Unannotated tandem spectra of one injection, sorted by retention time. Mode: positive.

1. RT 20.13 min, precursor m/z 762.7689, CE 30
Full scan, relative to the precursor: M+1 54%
Very strong (above 50% of base peak): 102.1275

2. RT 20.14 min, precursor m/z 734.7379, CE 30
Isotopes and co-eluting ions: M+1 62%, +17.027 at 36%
Very strong (above 50% of base peak): 88.1121 | Strong (15-50%): 287.2748; 289.1104; 429.6573; 433.9279

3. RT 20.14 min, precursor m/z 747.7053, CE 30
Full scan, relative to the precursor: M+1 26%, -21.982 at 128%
Very strong (above 50% of base peak): 88.1119

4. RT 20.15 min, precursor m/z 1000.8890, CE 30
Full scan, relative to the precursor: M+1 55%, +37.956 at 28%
Very strong (above 50% of base peak): 310.3099; 311.3122; 591.5365; 592.5361; 593.5406 | Strong (15-50%): 212.2455; 607.4811

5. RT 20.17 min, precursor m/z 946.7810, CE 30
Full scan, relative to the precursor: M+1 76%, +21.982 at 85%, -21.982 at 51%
Very strong (above 50% of base peak): 102.1276; 109.1011; 121.1011; 603.5391; 615.5349; 629.5508; 631.5662 | Strong (15-50%): 105.0700; 123.1173; 131.0852; 147.1183; 489.1732; 601.5058; 617.5418; 623.4984; 624.5069; 643.5735; 946.7876

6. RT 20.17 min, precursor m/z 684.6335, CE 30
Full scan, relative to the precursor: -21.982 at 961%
Very strong (above 50% of base peak): 684.6314 | Medium (4-15%): 169.1801; 243.0789; 582.1902

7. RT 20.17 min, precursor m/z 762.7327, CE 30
Very strong (above 50% of base peak): 102.1275

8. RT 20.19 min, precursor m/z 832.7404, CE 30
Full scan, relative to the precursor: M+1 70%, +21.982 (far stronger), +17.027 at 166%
Very strong (above 50% of base peak): 95.0860; 121.8131; 184.0743; 197.5895

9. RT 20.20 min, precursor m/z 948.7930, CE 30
Very strong (above 50% of base peak): 102.1279; 109.1013; 186.1582; 217.8129; 304.2297; 400.2480; 548.1418; 603.5344; 617.5403; 619.5676

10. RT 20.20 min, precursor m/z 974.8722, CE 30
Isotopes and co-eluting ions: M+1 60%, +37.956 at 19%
Very strong (above 50% of base peak): 102.1274 | Strong (15-50%): 135.1173; 554.3936 | Medium (4-15%): 147.1650

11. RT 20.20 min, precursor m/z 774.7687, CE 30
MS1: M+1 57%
Very strong (above 50% of base peak): 88.1119

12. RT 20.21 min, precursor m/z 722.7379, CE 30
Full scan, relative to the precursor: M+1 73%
Very strong (above 50% of base peak): 88.1119 | Medium (4-15%): 102.1277; 103.1913; 599.6160

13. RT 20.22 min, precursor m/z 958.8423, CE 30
Very strong (above 50% of base peak): 101.9879; 102.1277; 109.1008; 127.0616; 131.0853; 497.9525

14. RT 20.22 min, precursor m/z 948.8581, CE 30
Very strong (above 50% of base peak): 102.1271; 109.1010; 200.0327 | Strong (15-50%): 146.9992; 172.0373; 199.9267; 237.8635; 331.3546; 603.5327; 617.5414

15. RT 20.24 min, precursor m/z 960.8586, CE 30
Very strong (above 50% of base peak): 102.1279; 895.8710 | Strong (15-50%): 171.1337; 241.1122; 391.9308; 496.7621

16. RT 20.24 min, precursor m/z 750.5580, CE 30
Very strong (above 50% of base peak): 88.1119

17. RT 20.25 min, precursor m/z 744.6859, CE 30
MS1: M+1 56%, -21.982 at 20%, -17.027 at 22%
Very strong (above 50% of base peak): 83.0855; 89.0596; 133.0862 | Strong (15-50%): 104.8648; 294.9140; 361.9926

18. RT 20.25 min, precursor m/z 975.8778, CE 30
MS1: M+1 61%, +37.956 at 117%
Very strong (above 50% of base peak): 102.1274 | Strong (15-50%): 103.1302; 279.3368

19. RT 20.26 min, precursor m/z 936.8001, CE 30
Very strong (above 50% of base peak): 107.0857

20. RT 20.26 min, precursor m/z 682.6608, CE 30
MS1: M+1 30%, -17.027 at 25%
Very strong (above 50% of base peak): 83.0854; 97.1011; 111.1167; 125.1324 | Strong (15-50%): 77.0523; 81.0698; 84.0888; 85.1012; 88.1118; 95.0858; 98.1043; 102.1276; 112.1198; 124.1445; 135.1174; 265.2540; 266.2596; 320.9544; 360.2942; 500.5876

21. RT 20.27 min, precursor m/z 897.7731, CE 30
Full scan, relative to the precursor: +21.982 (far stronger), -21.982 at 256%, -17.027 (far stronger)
Very strong (above 50% of base peak): 95.0852; 598.4875; 599.4962; 600.5024 | Strong (15-50%): 109.1014; 119.0854; 133.1015; 135.1178; 268.1273; 601.5042; 641.4450

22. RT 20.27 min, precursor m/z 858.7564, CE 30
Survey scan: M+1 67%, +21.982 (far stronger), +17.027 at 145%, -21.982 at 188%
Very strong (above 50% of base peak): 95.0854 | Strong (15-50%): 225.2783; 411.7779; 562.4932

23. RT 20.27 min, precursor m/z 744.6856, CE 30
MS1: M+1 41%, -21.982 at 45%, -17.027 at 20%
Very strong (above 50% of base peak): 81.0699; 97.1012; 109.1015; 121.1006; 269.2275; 305.2473

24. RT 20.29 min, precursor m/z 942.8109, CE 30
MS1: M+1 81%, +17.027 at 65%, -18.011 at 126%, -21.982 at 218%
Very strong (above 50% of base peak): 102.1275; 109.1009; 121.1011; 135.1168; 179.1437; 184.0751; 277.2187; 494.2610; 603.5300; 605.5457; 629.5110; 892.1693 | Strong (15-50%): 105.0702; 197.7871; 361.3393; 471.8939

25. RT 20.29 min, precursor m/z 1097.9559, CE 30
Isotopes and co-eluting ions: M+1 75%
Very strong (above 50% of base peak): 310.3131; 547.6437; 589.5577; 713.3801; 1000.6926 | Strong (15-50%): 365.7324; 407.8715

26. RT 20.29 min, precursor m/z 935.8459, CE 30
Very strong (above 50% of base peak): 121.1017; 604.5422; 617.5535; 618.5519; 633.4808 | Strong (15-50%): 107.0859; 123.1172; 146.0362; 247.9771; 330.0175; 512.7325

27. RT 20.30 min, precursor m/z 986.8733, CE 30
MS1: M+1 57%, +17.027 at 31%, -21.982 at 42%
Very strong (above 50% of base peak): 109.1015; 363.3196; 640.1757; 947.4178

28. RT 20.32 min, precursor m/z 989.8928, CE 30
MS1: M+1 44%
Very strong (above 50% of base peak): 134.6292; 221.6962; 225.8448; 229.6536; 261.3087; 832.4155

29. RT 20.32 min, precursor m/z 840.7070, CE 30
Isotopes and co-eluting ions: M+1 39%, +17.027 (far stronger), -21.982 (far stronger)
Very strong (above 50% of base peak): 95.0850; 840.7112 | Strong (15-50%): 93.0699; 96.9330; 109.1007; 121.1014; 135.1167; 148.9365; 161.1322; 261.2231; 347.0610; 542.0124

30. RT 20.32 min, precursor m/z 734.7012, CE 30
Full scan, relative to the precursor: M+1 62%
Very strong (above 50% of base peak): 88.1121; 102.1267; 112.8929; 208.9352 | Strong (15-50%): 203.8283

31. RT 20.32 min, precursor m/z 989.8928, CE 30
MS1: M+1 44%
Very strong (above 50% of base peak): 112.1480; 142.6189; 145.8007; 148.9138; 189.3641

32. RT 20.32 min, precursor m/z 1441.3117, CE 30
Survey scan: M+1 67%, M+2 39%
Very strong (above 50% of base peak): 1023.9362

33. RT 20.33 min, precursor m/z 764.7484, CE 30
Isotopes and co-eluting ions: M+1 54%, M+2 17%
Very strong (above 50% of base peak): 102.1274 | Medium (4-15%): 88.1119

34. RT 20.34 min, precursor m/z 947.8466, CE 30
Very strong (above 50% of base peak): 102.1278; 105.0696; 107.0854; 109.1011; 119.0851; 121.1018; 131.0853; 133.1013; 135.1169; 201.1634; 339.2906; 340.2925; 616.5408; 625.5103; 627.5293 | Strong (15-50%): 189.1616; 202.1673; 203.1794; 265.2566; 341.2969; 408.1104; 618.6779; 626.5120; 631.5682; 707.6467

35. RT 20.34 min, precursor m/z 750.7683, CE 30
Very strong (above 50% of base peak): 88.1119 | Medium (4-15%): 102.1275

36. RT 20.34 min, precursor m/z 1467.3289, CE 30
Very strong (above 50% of base peak): 229.9532; 270.6860; 515.1438; 927.2571

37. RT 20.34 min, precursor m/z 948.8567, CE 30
Very strong (above 50% of base peak): 102.1273; 152.9185; 280.2476; 339.2908; 589.5121; 603.5354; 617.5559 | Strong (15-50%): 303.9341; 540.8774

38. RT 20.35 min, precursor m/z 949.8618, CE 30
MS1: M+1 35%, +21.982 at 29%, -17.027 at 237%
Very strong (above 50% of base peak): 102.1278; 163.8186; 241.1406; 339.3506; 372.9152; 527.3240; 528.9818; 604.5401; 631.5628; 647.4918; 751.3976

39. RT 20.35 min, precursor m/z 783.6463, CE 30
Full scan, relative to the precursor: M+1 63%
Very strong (above 50% of base peak): 783.6463 | Medium (4-15%): 184.0730; 515.1318; 737.0821

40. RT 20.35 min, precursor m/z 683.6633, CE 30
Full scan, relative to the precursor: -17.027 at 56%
Very strong (above 50% of base peak): 84.0814; 102.1273; 128.9379; 474.1296

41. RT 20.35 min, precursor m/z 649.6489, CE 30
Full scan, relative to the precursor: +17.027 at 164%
Very strong (above 50% of base peak): 83.0856; 88.1119; 95.0853; 102.1270; 109.1010; 123.1166; 271.2663 | Strong (15-50%): 97.1005; 102.9405; 324.3437; 624.6185

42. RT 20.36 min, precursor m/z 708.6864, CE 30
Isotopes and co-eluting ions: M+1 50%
Very strong (above 50% of base peak): 88.1129; 121.0879; 124.1645; 384.9172; 551.3237; 656.4876; 656.6309

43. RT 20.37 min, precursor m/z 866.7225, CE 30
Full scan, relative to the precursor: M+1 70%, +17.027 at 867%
Very strong (above 50% of base peak): 95.0856; 575.5060; 866.7314 | Strong (15-50%): 101.8948; 109.1010; 111.1180; 121.1014; 131.0853; 161.1336; 168.0985; 325.2728; 340.3012; 591.5363

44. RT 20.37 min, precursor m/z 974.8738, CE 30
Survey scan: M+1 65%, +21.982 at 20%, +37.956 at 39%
Very strong (above 50% of base peak): 102.1276; 109.1009; 222.2830; 283.8849; 419.0827; 470.2663

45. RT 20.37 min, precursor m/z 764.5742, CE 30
Very strong (above 50% of base peak): 88.1120 | Medium (4-15%): 102.1275

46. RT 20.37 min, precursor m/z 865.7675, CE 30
Very strong (above 50% of base peak): 95.0854; 102.1276; 109.1013; 135.1168; 287.2386; 561.4860 | Strong (15-50%): 97.1016; 121.1005; 187.1478; 343.2715; 576.5035; 592.5500; 623.5034; 845.2725

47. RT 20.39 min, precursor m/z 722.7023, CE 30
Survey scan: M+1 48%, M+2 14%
Very strong (above 50% of base peak): 88.1122; 97.1010; 107.9167; 112.9135; 172.0665; 176.1530; 221.8174; 271.9176; 321.2633; 331.8405; 447.2524

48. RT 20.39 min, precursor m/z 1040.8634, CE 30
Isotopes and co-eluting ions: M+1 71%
Very strong (above 50% of base peak): 109.4183; 135.8114

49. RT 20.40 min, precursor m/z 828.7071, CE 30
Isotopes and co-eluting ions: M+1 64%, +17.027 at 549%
Very strong (above 50% of base peak): 89.9763; 121.1003; 184.0747; 268.3216; 563.5024; 666.7355

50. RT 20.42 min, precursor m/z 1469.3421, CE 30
Very strong (above 50% of base peak): 271.3898; 323.6213; 625.1511; 1299.1815

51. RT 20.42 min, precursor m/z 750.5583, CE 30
Very strong (above 50% of base peak): 88.1119 | Medium (4-15%): 102.1276

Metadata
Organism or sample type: Caenorhabditis elegans
MS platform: Thermo Orbitrap ID-X Tribrid
Material: whole worms (day 1 adults)
Genotype: wild type
Medium: NGM plates with OP50, 51 mM NaCl
Method: positive mode lipidomics, C18
Time: day 1 adult
Run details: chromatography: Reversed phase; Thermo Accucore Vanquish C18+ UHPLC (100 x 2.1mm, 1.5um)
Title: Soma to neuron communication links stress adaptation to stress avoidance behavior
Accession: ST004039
